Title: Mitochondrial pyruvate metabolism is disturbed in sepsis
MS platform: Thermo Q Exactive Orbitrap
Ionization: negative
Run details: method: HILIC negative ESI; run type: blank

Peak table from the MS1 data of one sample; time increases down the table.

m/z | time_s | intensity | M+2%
230.176 | 1372 | 1.6e6 | -
343.258 | 1372 | 9.2e5 | -
284.186 | 1373 | 3.3e6 | -
215.148 | 1373 | 2.5e6 | -
254.103 | 1373 | 1.3e6 | -
99.009 | 1373 | 9.3e5 | -
86.061 | 1373 | 5.0e5 | -
211.080 | 1374 | 1.2e6 | -
285.189 | 1374 | 4.9e5 | -
321.129 | 1374 | 3.0e5 | -
210.077 | 1376 | 1.1e7 | -
292.154 | 1376 | 3.2e5 | -
194.155 | 1377 | 3.1e5 | -
438.198 | 1377 | 5.0e5 | -
327.264 | 1378 | 2.3e6 | -
125.097 | 1378 | 8.7e5 | -
169.087 | 1378 | 2.8e6 | -
471.271 | 1378 | 8.7e5 | -
487.266 | 1378 | 3.6e5 | -
73.030 | 1379 | 5.1e6 | -
315.227 | 1379 | 3.1e5 | -
156.139 | 1380 | 2.1e6 | -
455.275 | 1380 | 1.6e6 | -
212.136 | 1380 | 6.5e5 | -
213.132 | 1380 | 9.0e6 | -
422.202 | 1380 | 1.7e6 | -
308.116 | 1380 | 3.7e5 | -
328.048 | 1381 | 8.7e5 | -
310.237 | 1381 | 3.3e5 | -
425.264 | 1381 | 2.0e6 | -
294.131 | 1381 | 1.1e6 | -
441.260 | 1381 | 6.8e5 | -
457.291 | 1381 | 4.2e5 | -
401.228 | 1381 | 3.9e5 | -
245.139 | 1381 | 3.0e5 | -
161.046 | 1382 | 1.1e7 | -
73.030 | 1382 | 6.5e6 | -
285.181 | 1382 | 1.4e6 | -
441.296 | 1382 | 1.2e6 | -
511.339 | 1382 | 6.7e5 | -
237.124 | 1382 | 6.3e5 | -
214.136 | 1382 | 4.7e5 | -
214.133 | 1382 | 4.3e5 | -
128.108 | 1383 | 9.5e6 | -
188.093 | 1383 | 2.2e6 | -
228.130 | 1383 | 3.9e5 | -
288.144 | 1383 | 3.9e5 | -
293.222 | 1383 | 3.9e5 | -
248.105 | 1383 | 3.1e5 | -
226.137 | 1384 | 1.4e6 | -
498.318 | 1384 | 4.9e5 | -
514.313 | 1384 | 3.2e5 | -
171.122 | 1384 | 3.9e5 | -
100.926 | 1384 | 3.1e5 | -
467.276 | 1385 | 5.6e5 | -
212.123 | 1385 | 4.3e5 | -
525.318 | 1385 | 3.3e5 | -
226.138 | 1385 | 2.5e6 | -
342.154 | 1385 | 4.2e5 | -
485.286 | 1385 | 4.2e5 | -
541.313 | 1385 | 3.1e5 | -
512.334 | 1386 | 5.0e5 | -
513.318 | 1386 | 4.6e5 | -
471.307 | 1386 | 4.5e5 | -
509.323 | 1386 | 3.7e5 | -
527.334 | 1386 | 3.6e5 | -
439.280 | 1387 | 4.4e6 | -
238.144 | 1387 | 3.7e6 | -
226.150 | 1387 | 2.2e6 | -
456.315 | 1387 | 5.8e5 | -
226.135 | 1387 | 4.6e5 | -
469.291 | 1387 | 2.3e6 | -
241.108 | 1387 | 6.5e5 | -
262.121 | 1387 | 5.4e5 | -
284.102 | 1387 | 4.6e5 | -
299.185 | 1387 | 4.2e5 | -
326.068 | 1387 | 4.1e5 | -
226.133 | 1387 | 4.0e5 | -
455.302 | 1387 | 3.9e5 | -
401.264 | 1387 | 3.7e5 | -
483.307 | 1387 | 3.4e5 | -
308.146 | 1388 | 2.1e6 | -
227.142 | 1388 | 1.6e6 | -
461.262 | 1388 | 5.6e5 | -
248.165 | 1388 | 4.4e5 | -
252.087 | 1388 | 3.0e5 | -
455.312 | 1388 | 2.1e6 | -
322.131 | 1388 | 1.6e6 | -
386.253 | 1388 | 4.1e5 | -
465.297 | 1388 | 4.0e5 | -
523.339 | 1388 | 3.4e5 | -
450.234 | 1388 | 3.4e5 | -
453.296 | 1389 | 9.0e6 | -
481.291 | 1389 | 1.3e6 | -
209.105 | 1389 | 1.0e6 | -
415.244 | 1389 | 4.6e5 | -
406.207 | 1389 | 4.0e5 | -
356.169 | 1389 | 3.1e5 | -
201.132 | 1389 | 3.1e5 | -
525.354 | 1389 | 1.1e6 | -
497.323 | 1389 | 5.5e5 | -
281.222 | 1389 | 4.2e5 | -
555.329 | 1389 | 3.8e5 | -
280.154 | 1389 | 3.7e5 | -
336.147 | 1389 | 3.2e5 | -
298.165 | 1390 | 1.5e6 | -
493.328 | 1390 | 4.9e5 | -
228.148 | 1391 | 2.1e6 | -
475.278 | 1391 | 9.1e5 | -
385.269 | 1391 | 4.2e5 | -
482.295 | 1391 | 3.6e5 | -
97.066 | 1391 | 3.5e5 | -
309.150 | 1391 | 3.2e5 | -
436.218 | 1391 | 3.6e6 | -
226.140 | 1391 | 2.5e6 | -
261.153 | 1391 | 1.4e6 | -
328.248 | 1391 | 1.0e6 | -
220.134 | 1391 | 7.5e5 | -
388.196 | 1391 | 5.5e5 | -
499.302 | 1392 | 3.9e5 | -
526.358 | 1392 | 3.6e5 | -
226.150 | 1392 | 2.4e6 | -
129.092 | 1392 | 2.0e6 | -
450.296 | 1392 | 5.5e5 | -
152.035 | 1393 | 3.7e5 | -
483.271 | 1393 | 3.2e5 | -
439.317 | 1393 | 3.1e5 | -
229.152 | 1393 | 3.1e5 | -
224.148 | 1393 | 7.1e5 | -
580.433 | 1393 | 6.8e5 | -
509.287 | 1393 | 3.2e5 | -
507.344 | 1394 | 1.9e6 | -
354.282 | 1394 | 1.9e6 | -
110.025 | 1394 | 3.3e5 | -
226.151 | 1395 | 2.1e6 | -
223.145 | 1395 | 5.5e6 | -
225.100 | 1396 | 7.3e5 | -
539.334 | 1396 | 5.3e5 | -
161.046 | 1396 | 1.1e7 | -
260.149 | 1396 | 1.1e7 | -
354.063 | 1396 | 1.1e6 | -
165.056 | 1396 | 7.4e5 | -
172.134 | 1396 | 5.5e5 | -
194.082 | 1396 | 5.5e5 | -
179.108 | 1396 | 3.6e5 | -
256.146 | 1396 | 3.0e5 | -
353.279 | 1397 | 8.5e6 | -
270.243 | 1397 | 6.1e6 | -
262.180 | 1397 | 1.2e6 | -
271.165 | 1397 | 5.4e5 | -
244.118 | 1397 | 1.6e6 | -
199.061 | 1397 | 3.0e5 | -
201.113 | 1398 | 1.9e6 | -
215.092 | 1398 | 3.9e5 | -
251.176 | 1398 | 3.2e5 | -
255.142 | 1399 | 5.6e6 | -
282.134 | 1399 | 3.8e6 | -
271.154 | 1399 | 9.5e5 | -
164.084 | 1399 | 3.7e5 | -
195.102 | 1399 | 3.4e5 | -
99.009 | 1400 | 9.7e5 | -
325.175 | 1400 | 7.6e5 | -
315.118 | 1400 | 8.3e5 | -
348.156 | 1400 | 4.0e5 | -
468.344 | 1400 | 3.1e5 | -
283.137 | 1401 | 6.0e5 | -
301.212 | 1401 | 1.5e6 | -
99.009 | 1402 | 9.1e5 | -
99.009 | 1405 | 8.6e5 | -
226.150 | 1405 | 8.6e5 | -
316.139 | 1405 | 3.3e5 | -
224.092 | 1405 | 1.4e6 | -
372.201 | 1405 | 9.8e5 | -
133.924 | 1407 | 4.1e5 | -
210.113 | 1407 | 6.0e6 | -
180.103 | 1407 | 2.4e6 | -
241.192 | 1407 | 1.0e6 | -
140.080 | 1407 | 4.4e5 | -
313.184 | 1407 | 3.4e5 | -
209.137 | 1407 | 3.3e5 | -
314.196 | 1408 | 2.4e6 | -
314.160 | 1408 | 1.3e6 | -
258.170 | 1408 | 1.1e6 | -
300.144 | 1408 | 1.1e6 | -
338.268 | 1408 | 3.2e5 | -
373.233 | 1409 | 3.1e5 | -
297.181 | 1410 | 5.6e5 | -
334.177 | 1410 | 3.4e5 | -
139.076 | 1411 | 5.1e6 | -
244.155 | 1411 | 5.0e6 | -
379.295 | 1411 | 1.1e6 | -
185.118 | 1411 | 7.3e5 | -
327.191 | 1411 | 4.7e5 | -
225.160 | 1412 | 3.3e5 | -
198.088 | 1412 | 7.5e5 | -
169.051 | 1412 | 5.3e5 | -
283.238 | 1414 | 9.0e5 | -
343.258 | 1415 | 2.8e6 | -
339.300 | 1415 | 1.4e6 | -
221.129 | 1415 | 4.3e5 | -
215.128 | 1415 | 4.6e6 | -
282.206 | 1415 | 1.4e6 | -
313.248 | 1415 | 3.6e5 | -
196.098 | 1417 | 2.0e6 | -
216.132 | 1417 | 4.9e5 | -
206.118 | 1418 | 3.1e6 | -
329.207 | 1418 | 6.3e5 | -
340.303 | 1418 | 3.1e5 | -
251.116 | 1418 | 8.0e5 | -
156.895 | 1418 | 3.2e5 | -
332.162 | 1419 | 4.7e5 | -
226.140 | 1419 | 3.7e5 | -
99.009 | 1419 | 1.1e6 | -
356.170 | 1419 | 3.5e5 | -
226.139 | 1420 | 5.0e5 | -
207.122 | 1420 | 3.9e5 | -
283.103 | 1420 | 2.5e6 | -
127.113 | 1420 | 1.7e6 | -
213.169 | 1420 | 1.1e6 | -
254.158 | 1420 | 4.5e5 | -
323.196 | 1421 | 3.5e5 | -
299.196 | 1421 | 3.4e5 | -
212.165 | 1422 | 8.6e6 | -
238.108 | 1422 | 1.1e6 | -
131.071 | 1422 | 3.3e5 | -
271.129 | 1422 | 3.0e5 | -
295.201 | 1423 | 8.1e5 | -
284.113 | 1423 | 4.4e5 | -
223.082 | 1424 | 1.3e6 | -
99.009 | 1424 | 9.7e5 | -
343.185 | 1424 | 7.4e5 | -
344.169 | 1424 | 4.0e5 | -
226.150 | 1424 | 3.6e5 | -
358.185 | 1424 | 3.0e5 | -
316.167 | 1425 | 1.0e6 | -
252.087 | 1425 | 6.2e5 | -
163.113 | 1425 | 3.5e5 | -
283.165 | 1425 | 3.4e5 | -
273.181 | 1426 | 3.9e5 | -
265.131 | 1426 | 3.4e5 | -
226.150 | 1427 | 3.4e5 | -
224.165 | 1427 | 1.4e6 | -
411.322 | 1427 | 1.2e6 | -
208.098 | 1427 | 8.7e5 | -
181.123 | 1427 | 4.4e5 | -
355.222 | 1427 | 4.1e5 | -
211.097 | 1427 | 3.0e5 | -
209.067 | 1428 | 3.8e6 | -
207.150 | 1428 | 3.0e6 | -
220.097 | 1428 | 2.3e6 | -
264.123 | 1428 | 1.7e6 | -
168.139 | 1428 | 1.1e6 | -
375.277 | 1428 | 5.4e5 | -
318.164 | 1428 | 3.2e5 | -
270.134 | 1430 | 6.4e6 | -
184.098 | 1430 | 2.5e6 | -
400.325 | 1430 | 1.2e6 | -
343.222 | 1430 | 4.4e5 | -
322.164 | 1430 | 3.4e5 | -
269.194 | 1430 | 3.4e5 | -
253.155 | 1431 | 3.2e6 | -
315.199 | 1431 | 3.1e5 | -
276.136 | 1431 | 5.4e5 | -
123.082 | 1432 | 1.4e6 | -
467.312 | 1432 | 4.1e5 | -
510.328 | 1432 | 3.3e5 | -
327.227 | 1432 | 3.0e5 | -
399.322 | 1433 | 4.6e6 | -
141.092 | 1433 | 1.1e7 | -
274.129 | 1433 | 1.2e6 | -
169.123 | 1433 | 1.2e6 | -
213.113 | 1434 | 7.4e6 | -
271.137 | 1434 | 9.1e5 | -
299.233 | 1434 | 6.5e5 | -
385.305 | 1434 | 3.5e5 | -
260.149 | 1435 | 6.4e6 | -
243.171 | 1435 | 3.7e5 | -
300.180 | 1436 | 9.3e6 | -
285.254 | 1436 | 6.7e5 | -
206.155 | 1436 | 4.0e5 | -
359.253 | 1436 | 3.9e5 | -
357.274 | 1436 | 3.6e5 | -
313.212 | 1437 | 3.2e6 | -
222.149 | 1437 | 2.8e6 | -
225.113 | 1437 | 6.0e5 | -
582.449 | 1437 | 7.0e5 | -
287.197 | 1438 | 8.6e5 | -
543.401 | 1438 | 3.1e5 | -
196.134 | 1439 | 6.0e6 | -
483.307 | 1439 | 1.9e6 | -
272.149 | 1439 | 1.6e6 | -
327.264 | 1439 | 1.3e6 | -
192.139 | 1439 | 1.0e6 | -
471.307 | 1439 | 9.7e5 | -
264.123 | 1439 | 9.0e5 | -
278.115 | 1439 | 6.5e5 | -
242.129 | 1439 | 6.0e5 | -
283.173 | 1439 | 5.0e5 | -
481.291 | 1439 | 3.9e5 | -
316.138 | 1439 | 3.4e5 | -
241.127 | 1439 | 3.3e5 | -
245.139 | 1439 | 3.3e5 | -
342.063 | 1440 | 5.4e6 | -
224.092 | 1440 | 2.7e6 | -
485.323 | 1440 | 1.3e6 | -
305.134 | 1440 | 8.7e5 | -
487.292 | 1440 | 6.7e5 | -
404.191 | 1440 | 4.3e5 | -
497.286 | 1440 | 3.9e5 | -
216.132 | 1440 | 3.8e5 | -
102.056 | 1440 | 3.7e5 | -
207.051 | 1440 | 3.5e5 | -
243.149 | 1440 | 3.4e5 | -
515.297 | 1440 | 3.2e5 | -
452.213 | 1441 | 3.4e6 | -
369.274 | 1441 | 3.2e5 | -
324.141 | 1442 | 1.6e6 | -
197.137 | 1442 | 7.7e5 | -
253.191 | 1442 | 6.6e5 | -
152.144 | 1442 | 4.8e5 | -
340.115 | 1442 | 3.8e5 | -
171.158 | 1442 | 1.7e6 | -
557.345 | 1442 | 1.0e6 | -
483.271 | 1442 | 5.7e5 | -
343.063 | 1442 | 4.7e5 | -
315.227 | 1442 | 4.4e5 | -
507.269 | 1443 | 7.3e5 | -
525.318 | 1443 | 4.1e5 | -
330.154 | 1443 | 4.0e5 | -
170.910 | 1443 | 3.4e5 | -
327.116 | 1443 | 3.1e5 | -
242.146 | 1443 | 2.7e6 | -
198.150 | 1443 | 2.1e6 | -
114.092 | 1443 | 1.8e6 | -
239.148 | 1443 | 5.9e5 | -
501.281 | 1443 | 4.1e5 | -
596.428 | 1443 | 4.0e5 | -
211.063 | 1443 | 3.2e5 | -
537.318 | 1444 | 1.5e6 | -
242.150 | 1444 | 6.2e5 | -
241.155 | 1444 | 4.5e5 | -
275.205 | 1444 | 4.1e5 | -
167.071 | 1444 | 3.9e5 | -
366.261 | 1444 | 3.0e5 | -
295.238 | 1444 | 3.0e5 | -
242.147 | 1445 | 2.3e6 | -
140.108 | 1445 | 1.6e6 | -
242.152 | 1445 | 4.2e5 | -
285.262 | 1445 | 7.6e6 | -
244.143 | 1445 | 3.1e6 | -
270.091 | 1445 | 1.3e6 | -
97.066 | 1445 | 4.7e5 | -
487.302 | 1445 | 3.8e5 | -
215.092 | 1445 | 3.2e5 | -
391.287 | 1445 | 3.2e5 | -
111.045 | 1445 | 3.2e5 | -
513.354 | 1446 | 1.1e6 | -
338.126 | 1446 | 4.8e5 | -
494.333 | 1446 | 3.3e5 | -
242.154 | 1446 | 3.1e5 | -
454.210 | 1446 | 3.0e5 | -
355.258 | 1446 | 1.5e6 | -
354.190 | 1446 | 1.3e6 | -
242.101 | 1446 | 3.3e5 | -
644.278 | 1447 | 3.2e5 | -
461.151 | 1447 | 3.1e5 | -
295.173 | 1447 | 2.8e6 | -
251.131 | 1447 | 6.3e5 | -
380.246 | 1447 | 3.2e5 | -
274.201 | 1448 | 2.0e6 | -
330.227 | 1448 | 1.7e6 | -
270.087 | 1448 | 1.5e6 | -
264.123 | 1448 | 5.8e5 | -
330.146 | 1448 | 4.4e5 | -
415.316 | 1448 | 3.2e5 | -
270.206 | 1449 | 1.8e6 | -
527.334 | 1449 | 6.9e5 | -
247.154 | 1449 | 4.4e5 | -
199.109 | 1449 | 3.4e5 | -
286.201 | 1449 | 3.1e5 | -
210.066 | 1449 | 4.5e5 | -
524.334 | 1450 | 3.0e5 | -
271.084 | 1451 | 9.8e5 | -
413.301 | 1451 | 4.0e5 | -
302.196 | 1453 | 2.1e6 | -
281.186 | 1453 | 1.3e6 | -
199.134 | 1453 | 1.1e6 | -
324.191 | 1453 | 6.1e5 | -
98.061 | 1453 | 4.4e5 | -
541.349 | 1454 | 1.1e6 | -
118.927 | 1454 | 3.2e5 | -
134.025 | 1454 | 3.1e5 | -
227.142 | 1454 | 1.8e6 | -
521.323 | 1454 | 1.6e6 | -
437.222 | 1454 | 1.1e6 | -
297.181 | 1455 | 1.8e6 | -
467.312 | 1455 | 1.4e6 | -
497.359 | 1455 | 1.0e6 | -
513.318 | 1455 | 3.5e5 | -
492.277 | 1455 | 3.4e5 | -
